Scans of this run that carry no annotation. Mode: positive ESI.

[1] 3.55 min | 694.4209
  89.059; 70
  133.108; 34
  157.088; 42
  173.077; 32
  182.073; 31
  219.099; 31
  247.031; 30
  251.167; 31
  262.176; 29
  274.125; 42
  275.071; 37
  301.189; 29
  335.182; 54
  365.201; 34
  373.120; 34
  386.108; 31
  406.199; 39
  460.184; 39
  463.268; 30
  480.175; 34
  481.264; 44
  500.911; 37
  507.168; 30
  511.156; 31
  558.060; 30
  660.285; 29
  662.882; 37
  677.247; 29
  685.156; 34
  686.424; 34
  686.922; 37
  687.396; 58
  688.371; 54
  688.407; 29
  688.919; 30
  694.423; 100

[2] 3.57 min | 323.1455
  83.045; 13
  125.090; 8
  126.099; 11
  139.071; 10
  165.095; 9
  169.060; 10
  177.120; 10
  181.051; 14
  181.084; 9
  182.116; 5
  189.103; 3
  191.106; 9
  200.077; 13
  215.194; 13
  216.131; 11
  225.056; 11
  225.996; 14
  227.014; 8
  249.176; 8
  250.121; 12
  255.921; 15
  258.184; 9
  272.918; 7
  276.966; 9
  277.148; 9
  285.104; 11
  287.209; 12
  289.136; 14
  289.184; 8
  289.217; 10
  294.173; 13
  295.130; 10
  303.199; 11
  307.190; 9
  321.210; 10
  323.148; 100

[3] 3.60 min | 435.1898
  119.085; 23
  121.040; 47
  133.068; 27
  145.023; 20
  147.103; 17
  165.019; 27
  177.115; 23
  185.130; 21
  207.174; 24
  209.087; 28
  213.108; 27
  221.071; 18
  221.119; 28
  227.163; 29
  229.157; 23
  234.119; 19
  243.127; 26
  244.867; 18
  249.113; 19
  276.064; 20
  307.162; 19
  324.227; 27
  344.117; 18
  359.151; 23
  383.258; 30
  384.247; 18
  389.196; 23
  398.265; 21
  401.160; 18
  405.109; 18
  417.181; 40
  417.254; 21
  418.192; 18
  433.179; 25
  433.226; 25
  435.193; 100

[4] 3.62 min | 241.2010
  84.086; 33
  95.086; 28
  99.084; 34
  113.958; 23
  132.969; 37
  149.058; 27
  161.094; 27
  181.089; 22
  187.150; 28
  195.139; 34
  197.119; 26
  204.141; 22
  207.132; 23
  208.080; 32
  215.121; 19
  223.111; 35
  225.118; 26
  225.151; 25
  241.203; 100

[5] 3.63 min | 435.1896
  121.023; 60
  121.041; 80
  133.073; 78
  139.078; 61
  156.072; 66
  161.127; 57
  165.016; 41
  173.059; 47
  179.062; 52
  180.098; 51
  183.091; 63
  191.112; 77
  195.065; 43
  207.083; 55
  215.109; 63
  225.110; 54
  231.135; 42
  233.131; 73
  235.092; 55
  236.097; 56
  245.051; 43
  266.980; 43
  275.186; 77
  293.142; 43
  341.108; 42
  363.246; 63
  390.224; 42
  393.001; 55
  394.244; 42
  397.178; 58
  399.237; 46
  405.157; 58
  417.188; 76
  417.275; 46
  418.205; 100
  433.207; 85

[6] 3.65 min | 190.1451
  95.083; 45
  109.101; 58
  113.096; 100
  143.078; 42
  155.105; 31
  160.207; 42
  171.035; 45
  171.988; 26
  173.132; 41
  176.042; 10
  183.233; 5
  190.143; 36

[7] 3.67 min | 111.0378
  87.008; 42
  88.023; 44
  99.014; 100

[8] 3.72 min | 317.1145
  93.072; 52
  99.080; 42
  107.053; 39
  107.086; 44
  112.997; 45
  123.044; 40
  123.114; 50
  125.059; 42
  127.108; 39
  131.076; 50
  151.916; 40
  154.122; 51
  158.093; 38
  167.060; 51
  177.007; 46
  178.061; 44
  185.033; 46
  189.133; 42
  190.129; 39
  194.039; 58
  206.149; 45
  212.094; 50
  233.117; 54
  237.148; 55
  251.094; 51
  253.051; 47
  256.236; 57
  265.087; 56
  281.144; 39
  283.159; 46
  298.164; 39
  298.212; 40
  299.153; 89
  299.184; 58
  304.093; 49
  317.118; 100

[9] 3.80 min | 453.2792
  89.060; 76
  90.062; 48
  93.068; 47
  113.096; 54
  129.058; 36
  133.084; 71
  134.084; 36
  140.063; 50
  144.057; 40
  144.088; 44
  149.060; 43
  162.100; 50
  167.073; 41
  173.084; 56
  176.077; 49
  177.114; 53
  182.051; 41
  188.112; 64
  196.080; 40
  199.131; 54
  217.091; 39
  219.119; 48
  231.090; 42
  249.113; 49
  274.099; 57
  279.799; 41
  287.203; 36
  303.200; 44
  403.203; 45
  411.214; 44
  432.903; 43
  434.758; 47
  439.938; 45
  451.183; 39
  451.270; 87
  453.279; 100

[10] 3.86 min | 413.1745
  87.043; 9
  97.074; 12
  99.043; 8
  109.067; 12
  118.087; 9
  133.102; 9
  133.155; 14
  137.095; 10
  155.110; 9
  175.073; 11
  177.131; 11
  191.070; 10
  193.992; 9
  195.106; 9
  195.126; 15
  198.103; 13
  202.113; 10
  207.101; 11
  217.149; 9
  232.137; 11
  233.183; 9
  253.155; 8
  273.155; 9
  308.096; 13
  309.207; 9
  338.224; 9
  340.242; 11
  357.085; 9
  359.264; 9
  377.268; 10
  378.285; 10
  379.240; 9
  396.299; 12
  399.201; 9
  411.222; 10
  413.179; 100

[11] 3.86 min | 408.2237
  79.058; 56
  91.052; 50
  113.050; 40
  113.071; 53
  121.034; 39
  125.104; 48
  127.112; 38
  143.088; 43
  153.087; 38
  155.071; 35
  161.061; 38
  173.080; 53
  174.085; 39
  181.081; 34
  201.111; 72
  206.094; 35
  210.080; 40
  217.131; 37
  229.163; 40
  235.096; 36
  245.138; 35
  251.169; 62
  276.140; 47
  309.147; 40
  323.179; 42
  326.167; 38
  345.162; 42
  364.209; 38
  371.005; 39
  373.186; 100
  375.175; 35
  375.302; 36
  377.029; 41
  389.251; 54
  390.688; 35
  393.269; 38

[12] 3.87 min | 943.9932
  137.055; 56
  177.052; 51
  179.068; 60
  204.079; 60
  244.118; 55
  271.082; 45
  273.117; 48
  311.059; 52
  316.128; 54
  323.119; 48
  329.114; 46
  330.193; 49
  335.113; 51
  335.218; 53
  346.108; 45
  365.090; 53
  369.142; 52
  370.163; 55
  405.145; 55
  415.190; 46
  423.147; 70
  433.245; 77
  459.160; 45
  475.299; 45
  477.251; 55
  528.637; 54
  581.178; 48
  609.336; 46
  743.416; 53
  747.791; 53
  751.170; 58
  843.263; 47
  905.760; 49
  941.238; 53
  941.299; 48
  943.999; 100

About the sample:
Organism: Homo sapiens
Mass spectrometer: maXis
Clinical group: healthy
Treatment: personal products resumed
Method: C18 positive ESI, maXis Q-TOF
Time: week 9
Material: skin swab, Face
Title: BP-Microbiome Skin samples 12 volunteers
